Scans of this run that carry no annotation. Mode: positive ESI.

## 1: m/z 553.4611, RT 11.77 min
strong (>30%): 553.458
medium (5-30%): 298.010 133.100 294.141 483.406 271.153 515.343 485.171 545.592 345.237 418.137 461.241 217.096 203.136

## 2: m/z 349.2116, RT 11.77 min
strong (>30%): 349.208 309.218
medium (5-30%): 310.220 327.238 303.727 312.734 203.173 177.017 328.224 179.091 288.238 102.061 239.122 346.269

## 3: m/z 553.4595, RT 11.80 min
strong (>30%): 553.458
medium (5-30%): 551.336 363.192 468.949 380.277 475.310 509.364
weak (<5%): 262.135 329.057 513.419 274.845 551.626 134.999 308.987

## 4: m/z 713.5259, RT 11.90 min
strong (>30%): 399.241
medium (5-30%): 417.250 381.228 400.243 339.222 401.241 382.233 418.253 321.212
weak (<5%): 419.246 371.250 357.230 340.224 664.571

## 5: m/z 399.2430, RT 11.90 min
strong (>30%): 399.241
medium (5-30%): 337.205 338.274 243.075 172.116 270.154 378.990 381.234 115.965 215.092 313.160 358.169 397.314 230.245

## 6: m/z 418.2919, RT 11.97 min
strong (>30%): 350.301
medium (5-30%): 351.306 415.302 352.311 347.296 133.061 208.087 102.089 305.220 372.740 416.385 357.322 416.298
weak (<5%): 366.271

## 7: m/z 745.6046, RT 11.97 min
strong (>30%): 350.301
medium (5-30%): 417.279 418.287 351.308 419.292 184.071 420.330 678.625 605.545 192.020 265.241 603.001
weak (<5%): 416.316 349.704

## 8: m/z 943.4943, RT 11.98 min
strong (>30%): 616.175 617.177
medium (5-30%): 618.177 615.174 345.178 613.210 288.916 557.175 602.503 559.302 284.903 436.185 619.183 120.080

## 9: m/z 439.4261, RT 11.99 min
strong (>30%): 439.420
medium (5-30%): 283.263 201.195 437.398 284.269 436.982 399.245 109.100 173.120 437.304 183.186 157.176 201.249 212.247

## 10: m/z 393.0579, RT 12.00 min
strong (>30%): 172.115 393.054
medium (5-30%): 350.306 116.054 204.087 188.967 173.119 351.304 167.039 325.770 228.079 118.051 360.723 337.292

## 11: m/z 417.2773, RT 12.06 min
strong (>30%): 417.277
medium (5-30%): 350.307 337.267 257.187 315.136 331.086 369.232 221.094 369.205 264.263 347.200 321.145 336.985 351.097

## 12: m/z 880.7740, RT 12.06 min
strong (>30%): 350.300 553.458 554.464
medium (5-30%): 351.309 350.266 789.808 555.478 817.594 554.260 228.951 553.268 691.776 394.062 158.957

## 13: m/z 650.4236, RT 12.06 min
strong (>30%): 650.420
medium (5-30%): 350.307 322.273 648.455 647.888 647.487 647.964 264.269 243.149 337.260 328.317 604.023 549.434 324.281

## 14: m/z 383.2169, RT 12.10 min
strong (>30%): 383.215 172.115
medium (5-30%): 116.053 173.118 355.260 321.003 327.230 248.134 117.061 270.315 343.207 156.134 326.230 341.239

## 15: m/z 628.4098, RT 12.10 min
strong (>30%): 628.406
medium (5-30%): 198.149 625.915 264.043 304.935 151.110 150.128 135.001 608.202 340.201 345.256 174.077 200.952 173.078

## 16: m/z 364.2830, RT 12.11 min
strong (>30%): 364.280
medium (5-30%): 323.192 303.235 173.114 330.279 158.962 242.845 325.206 116.051 157.140 172.119 265.267 267.036 144.910

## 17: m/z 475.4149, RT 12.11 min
strong (>30%): 149.057 107.050 135.002 121.064 122.074 200.963 149.084 116.049 200.149 451.239 375.187 270.976 432.987 434.994

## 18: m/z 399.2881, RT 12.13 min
strong (>30%): 399.285
medium (5-30%): 339.265 357.207 171.112 262.922 121.064 379.207 234.093 311.321 172.118 161.042 379.323 276.071 309.960

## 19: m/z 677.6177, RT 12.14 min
strong (>30%): 350.301 675.467
medium (5-30%): 184.070 391.245 606.402 389.390 430.869 305.158 361.249 325.217 610.846 320.044 373.197 135.001

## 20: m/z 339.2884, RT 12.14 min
strong (>30%): 339.287
medium (5-30%): 337.106 269.177 318.320 328.242 336.792 134.992 304.300 264.182 323.317 324.141 322.323 337.268 323.135

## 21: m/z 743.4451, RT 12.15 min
strong (>30%): 383.216 172.116 116.053 184.073 384.218
medium (5-30%): 133.103 385.208 386.219 740.552 383.269 270.973 381.264 541.273 359.221

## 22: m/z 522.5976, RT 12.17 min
strong (>30%): 522.597
medium (5-30%): 328.199 488.484 520.481 473.247 487.884 491.292
weak (<5%): 268.251 329.245 168.167 270.325 415.947 425.253 184.074

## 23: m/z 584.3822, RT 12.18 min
strong (>30%): 584.382
medium (5-30%): 282.277 300.293 283.288 564.530 301.296 582.546 335.258 582.501 336.262 282.316 521.301 158.965 565.540

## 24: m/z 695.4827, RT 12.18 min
strong (>30%): 383.215 172.116 335.250 384.219
medium (5-30%): 385.209 116.054 693.482 301.114 336.249 186.077 387.207 384.410 435.292 348.930

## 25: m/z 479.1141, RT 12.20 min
strong (>30%): 479.113 439.128
medium (5-30%): 477.330 315.112 371.176 149.067 477.390 356.155 259.051 205.089 156.137 367.319 275.020 415.172

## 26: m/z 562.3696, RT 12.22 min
strong (>30%): 562.368
medium (5-30%): 559.410 560.429 282.280 408.299 258.273 252.083 116.053 560.662 155.097 244.981 559.554 216.923 256.260

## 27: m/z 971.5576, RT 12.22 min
strong (>30%): 335.254 659.283
medium (5-30%): 336.260 337.103 660.289 264.266 461.236 354.262 839.815 554.464 333.095 337.266 566.232 135.008

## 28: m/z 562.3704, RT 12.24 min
strong (>30%): 562.367 560.430 523.393
medium (5-30%): 256.262 559.425 364.342 559.492 165.126 226.950 288.999 220.937 258.263 240.077 424.895

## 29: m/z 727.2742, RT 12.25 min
strong (>30%): 184.073
medium (5-30%): 659.284 399.203 727.275 589.544 175.152 590.555 200.160 226.950 320.867 335.252 353.222 520.801 590.589

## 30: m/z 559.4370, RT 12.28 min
strong (>30%): 256.264 559.436 257.266
medium (5-30%): 102.089 557.465 226.956 541.416 257.292 332.939 196.115 420.869 210.927 258.280 143.993

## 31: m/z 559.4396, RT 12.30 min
strong (>30%): 256.262 559.444
medium (5-30%): 257.270 236.150 218.989 557.358 281.995 137.135 115.078 150.131 541.412 404.284 531.451 460.340

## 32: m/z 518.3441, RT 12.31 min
strong (>30%): 518.341
medium (5-30%): 290.049 291.070 292.057 298.677 516.540 123.117 290.080 515.865 501.276 515.384 292.243 310.308 312.857

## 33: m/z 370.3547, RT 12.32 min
strong (>30%): 161.131 133.101 301.207 243.208 370.350 175.150 302.214 149.135 109.103 147.118 329.250 119.085 159.120 148.120

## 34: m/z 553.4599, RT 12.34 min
strong (>30%): 553.457 264.268 301.210 536.502
medium (5-30%): 252.268 331.215 518.500 295.195 519.494 537.508 282.282 551.635 414.361 362.752

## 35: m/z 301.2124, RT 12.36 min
strong (>30%): 301.211
medium (5-30%): 258.249 283.263 257.249 191.155 111.114 184.893 239.239 128.147 159.115 285.219 241.238 299.152 102.097

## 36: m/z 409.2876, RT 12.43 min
strong (>30%): 409.286 282.279
medium (5-30%): 184.073 264.272 407.085 393.074 363.306 191.185 221.172 222.187 360.961 265.267 358.139 371.223

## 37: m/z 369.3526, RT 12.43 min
strong (>30%): 369.352 147.114 215.180
medium (5-30%): 203.174 301.238 175.147 149.132 327.219 338.236 281.147 219.213 261.264 248.243 313.259

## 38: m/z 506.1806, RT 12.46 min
strong (>30%): 506.179
medium (5-30%): 226.959 303.269 435.981 119.085 426.838 155.069 249.213 463.333 504.358 464.370 487.435 382.812 443.363

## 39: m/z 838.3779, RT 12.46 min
strong (>30%): 838.374 553.457 835.659 184.075
medium (5-30%): 770.447 554.462 234.094 419.905 835.990 653.611 652.601 499.215 524.240 656.588

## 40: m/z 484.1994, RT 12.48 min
strong (>30%): 441.132 442.138 424.146 481.353 482.361 484.203
medium (5-30%): 440.134 482.470 172.115 396.143 425.148 443.129 204.084 397.147

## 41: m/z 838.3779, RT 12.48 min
strong (>30%): 838.372 591.168 553.456
medium (5-30%): 836.683 592.192 835.673 523.324 686.489 780.585 447.311 620.192 305.178 652.582 619.153

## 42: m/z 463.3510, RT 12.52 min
strong (>30%): 463.348
medium (5-30%): 414.795 449.853 448.444 305.189 460.389 271.123 168.002 461.420 134.999 440.974 206.897 310.315 420.313

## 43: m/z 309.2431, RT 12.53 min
strong (>30%): 309.242
medium (5-30%): 238.956 275.175 255.145 285.024 301.749 123.120 193.122 140.986 169.085 168.162 183.025 200.856 307.219

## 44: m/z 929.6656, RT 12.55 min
strong (>30%): 399.192 172.115
medium (5-30%): 400.196 401.192 553.460 554.454 173.115 116.052
weak (<5%): 402.193 402.393 174.118 550.656 376.862 454.169

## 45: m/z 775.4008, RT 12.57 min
strong (>30%): 399.192 172.114
medium (5-30%): 400.194 116.053 173.118 174.110 184.073 523.320 401.189 494.570 773.596 117.056
weak (<5%): 164.012 731.525

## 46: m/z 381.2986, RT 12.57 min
strong (>30%): 381.297
medium (5-30%): 357.207 145.099 98.962 363.283 112.997 352.183
weak (<5%): 171.000 378.231 172.113 191.023 359.201 154.990 379.249

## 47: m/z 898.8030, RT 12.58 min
strong (>30%): 522.595 523.601 524.602
medium (5-30%): 184.887 226.953 539.112 626.602 463.200 538.830 135.119 135.054 439.141 172.116 335.001

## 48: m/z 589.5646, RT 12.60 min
strong (>30%): 306.276
medium (5-30%): 587.407 307.276 587.536 157.822 587.443
weak (<5%): 308.291 351.249 440.126 452.194 217.096 475.418 499.255 586.615

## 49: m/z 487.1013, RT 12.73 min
strong (>30%): 156.138
medium (5-30%): 270.976 485.471 423.154 484.469 445.341 485.378 425.156 447.153 283.262 441.164 157.136 172.120 229.243

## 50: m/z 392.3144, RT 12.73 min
strong (>30%): 392.311
medium (5-30%): 322.276 390.308
weak (<5%): 311.318 172.115 268.851 371.270 223.114 352.269 385.339 296.237 310.311 327.226 350.307

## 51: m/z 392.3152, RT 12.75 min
strong (>30%): 392.312
medium (5-30%): 184.073 312.773 264.263 133.986 158.972 185.079 384.040 310.299 265.270 119.081 390.325 331.061 351.261

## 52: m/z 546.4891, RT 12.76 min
strong (>30%): 546.484
medium (5-30%): 544.483 150.138 371.239 544.370 543.490 244.977 523.982 463.325 271.143 524.660 543.804 477.413 543.906

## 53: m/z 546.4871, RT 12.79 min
strong (>30%): 546.486 544.486 544.457
medium (5-30%): 151.149 543.246 150.126 479.349 200.955 523.985 251.177 270.982 534.727 544.337 162.096

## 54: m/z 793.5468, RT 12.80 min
strong (>30%): 725.556 542.489 666.478 667.484 726.558 793.544
medium (5-30%): 146.984 791.588 543.489 791.631 727.551 184.071 226.949 789.615

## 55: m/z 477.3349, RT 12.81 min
strong (>30%): 477.333 475.317
medium (5-30%): 149.057 270.970 475.395 439.129 216.920 435.374 205.126 338.352 135.008 107.048 364.888 205.083

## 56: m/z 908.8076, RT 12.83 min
strong (>30%): 378.332 553.454
medium (5-30%): 554.454 379.334 380.340 542.486 555.461
weak (<5%): 725.545 135.001 158.966 366.870 403.249 137.076 270.970

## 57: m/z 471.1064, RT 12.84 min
strong (>30%): 471.101 172.113
medium (5-30%): 469.458 468.453 116.050 469.357 212.078 277.065 128.141 149.015 173.122 116.957 226.194 468.541

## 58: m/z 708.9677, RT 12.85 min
strong (>30%): 708.957 356.348 184.072
medium (5-30%): 705.571 185.074 186.075 706.580 357.353 378.325 350.299 226.948 704.568 124.997
weak (<5%): 166.092

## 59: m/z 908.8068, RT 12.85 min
strong (>30%): 378.330 553.456
medium (5-30%): 379.333 554.456 555.459 377.288 726.560 566.309 364.885
weak (<5%): 725.552 375.292 158.971 286.981 861.559

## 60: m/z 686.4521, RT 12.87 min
strong (>30%): 686.444
medium (5-30%): 184.072
weak (<5%): 151.134 666.721 494.267 684.443 668.696 559.812 683.962 684.162 302.935 285.184 378.299 285.258

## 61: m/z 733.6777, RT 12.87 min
strong (>30%): 184.073 378.330 378.295 379.337
medium (5-30%): 731.597 185.074 379.297 270.971 172.115 730.963 592.577 204.085 438.905 726.561

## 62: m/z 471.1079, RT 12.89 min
strong (>30%): 471.107 172.116 116.053 431.170
medium (5-30%): 468.458 469.313 173.118 286.035 227.082 174.122 210.075 469.462 358.216 361.292

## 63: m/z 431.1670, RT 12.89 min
strong (>30%): 431.166 227.078 172.115
medium (5-30%): 245.088 226.951 116.053 228.080 229.074
weak (<5%): 204.090 246.086 429.429 429.286 166.097 231.071

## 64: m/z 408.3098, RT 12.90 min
strong (>30%): 172.116
medium (5-30%): 204.088 116.053 173.119
weak (<5%): 408.309 205.091 174.113

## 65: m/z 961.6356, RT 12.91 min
strong (>30%): 431.166 227.077
medium (5-30%): 433.168 432.167 172.117 245.087 229.071 228.082 553.455 264.275 204.092 725.562
weak (<5%): 421.307 142.950

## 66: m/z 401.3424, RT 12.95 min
strong (>30%): 401.345
medium (5-30%): 95.087 149.134 169.104 123.119 197.133 211.150 365.322 303.287
weak (<5%): 125.064 254.202 129.996 153.088 158.107

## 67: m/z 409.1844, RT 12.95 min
strong (>30%): 172.118
medium (5-30%): 204.090 116.054 173.121 205.092 184.074
weak (<5%): 174.116 407.294 128.145 206.088 148.028 369.281 117.056

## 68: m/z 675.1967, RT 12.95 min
strong (>30%): 642.938 642.430
medium (5-30%): 643.435 673.504 672.435 200.950 673.636 404.929 642.881 184.170 642.764 250.188 172.114 218.965

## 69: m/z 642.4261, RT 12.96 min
strong (>30%): 642.423
medium (5-30%): 640.586 283.262 599.482 310.313 639.404 579.633 640.488 359.221
weak (<5%): 283.287 600.505 640.418 150.126 200.214

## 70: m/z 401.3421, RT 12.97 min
strong (>30%): 401.340
medium (5-30%): 163.151 95.089 264.273 131.090 215.171 309.662 117.067 159.119 336.861 399.314 366.324 216.151 185.982

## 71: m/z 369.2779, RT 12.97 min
strong (>30%): 369.276
medium (5-30%): 226.953 336.321 216.918 161.130 119.089 259.246 167.008 156.028 158.967 256.224 301.218 190.169 110.101

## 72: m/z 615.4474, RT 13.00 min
strong (>30%): 615.448
medium (5-30%): 150.125 613.471 612.557 613.420 593.690 613.284 557.164 574.464 310.308 437.317 612.435 136.111 284.265

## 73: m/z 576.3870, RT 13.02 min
strong (>30%): 576.383
medium (5-30%): 573.423 574.528
weak (<5%): 509.243 574.349 226.179 507.251 265.160 343.125 289.223 433.832 376.947 509.410 506.463

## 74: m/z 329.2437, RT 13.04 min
strong (>30%): 329.240 327.232 286.281
medium (5-30%): 98.107 119.085 217.202 287.280 269.291 291.203 150.126 327.381 229.153 289.253 279.115

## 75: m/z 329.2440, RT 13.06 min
strong (>30%): 329.241
medium (5-30%): 163.152 271.241 285.277 279.068 123.115 327.223 159.138 289.260 260.135 95.081 304.293 183.065 112.119

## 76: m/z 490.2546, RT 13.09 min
strong (>30%): 490.253
medium (5-30%): 150.127 361.101 151.127 488.420 447.322 487.120
weak (<5%): 431.356 422.360 135.003 186.134 488.123 449.317 219.086

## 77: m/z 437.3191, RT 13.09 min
strong (>30%): 437.315
medium (5-30%): 435.320 421.354 395.290 435.364 167.989 131.996 220.080 419.375 123.117 199.117 250.116 367.303 209.133

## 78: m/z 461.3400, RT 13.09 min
strong (>30%): 461.339 459.319
medium (5-30%): 123.103 310.304 403.360 172.118 420.305 129.985 395.316 320.799 419.314 394.344 422.344 423.360

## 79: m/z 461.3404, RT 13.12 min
strong (>30%): 461.339 459.323
medium (5-30%): 459.375 419.286 168.000 262.129 288.157 459.776 124.033 415.261 285.118 371.208 173.010 458.326

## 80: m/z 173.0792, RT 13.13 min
strong (>30%): 173.079
medium (5-30%): 160.095 158.096 147.068

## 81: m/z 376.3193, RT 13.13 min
strong (>30%): 376.316
medium (5-30%): 374.339 158.961 318.282 334.301 167.992 227.179 166.986 332.232
weak (<5%): 208.011 348.232 252.882 145.016 309.996

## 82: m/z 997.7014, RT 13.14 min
strong (>30%): 200.953 791.593 666.451 157.142 931.609 547.165 486.295 619.548 287.970 725.546 797.769 327.202 476.935 492.229

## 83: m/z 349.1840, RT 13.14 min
strong (>30%): 349.181
medium (5-30%): 184.071 104.115 277.151 347.297 147.114 125.004 293.208 264.263 150.129 309.208 129.991 148.990 149.131

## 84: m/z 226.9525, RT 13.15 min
strong (>30%): 158.963 170.086 167.142 184.204 208.171
medium (5-30%): 142.163 185.101 225.128 184.174 165.159 184.984 161.075 116.973

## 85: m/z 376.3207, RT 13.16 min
strong (>30%): 334.295 135.009 374.381 374.311 374.252 215.943 333.276 128.948 242.917 333.142 225.158 336.193 337.299 293.179

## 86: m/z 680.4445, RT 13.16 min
strong (>30%): 135.007 678.444 677.432 226.944 463.259 620.953 172.114 663.622 543.769 678.531 173.075 474.917 270.975 305.874

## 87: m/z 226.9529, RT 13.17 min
strong (>30%): 158.963 105.072 212.139 225.135 129.146 135.969 114.092 182.961 97.097 149.131 183.096 184.202 90.978 111.113

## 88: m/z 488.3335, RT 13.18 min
strong (>30%): 488.328
medium (5-30%): 168.001 446.300 352.897 446.338 486.298 355.268 486.507 135.109 485.357 97.101 371.336 445.373 352.857

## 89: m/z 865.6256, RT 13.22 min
strong (>30%): 865.623
medium (5-30%): 477.336 413.264 479.347 475.314 479.406 393.298 478.329 543.484 226.950 459.352 493.318 496.338 473.096

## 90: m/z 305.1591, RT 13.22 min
strong (>30%): 305.157
medium (5-30%): 303.146 240.152
weak (<5%): 128.059 219.181 296.103 211.026 265.157 238.910

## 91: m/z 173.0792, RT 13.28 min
strong (>30%): 173.079
medium (5-30%): 119.074 158.080 146.090 132.069 171.094 135.101 150.975

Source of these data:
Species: Streptococcus sobrinus
Instrument: maXis
Sample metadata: material: biofilm extract
Study: LCMS data from oral isolates during in vitro metabolism of sugar and lactate
Keywords: oral bacteria
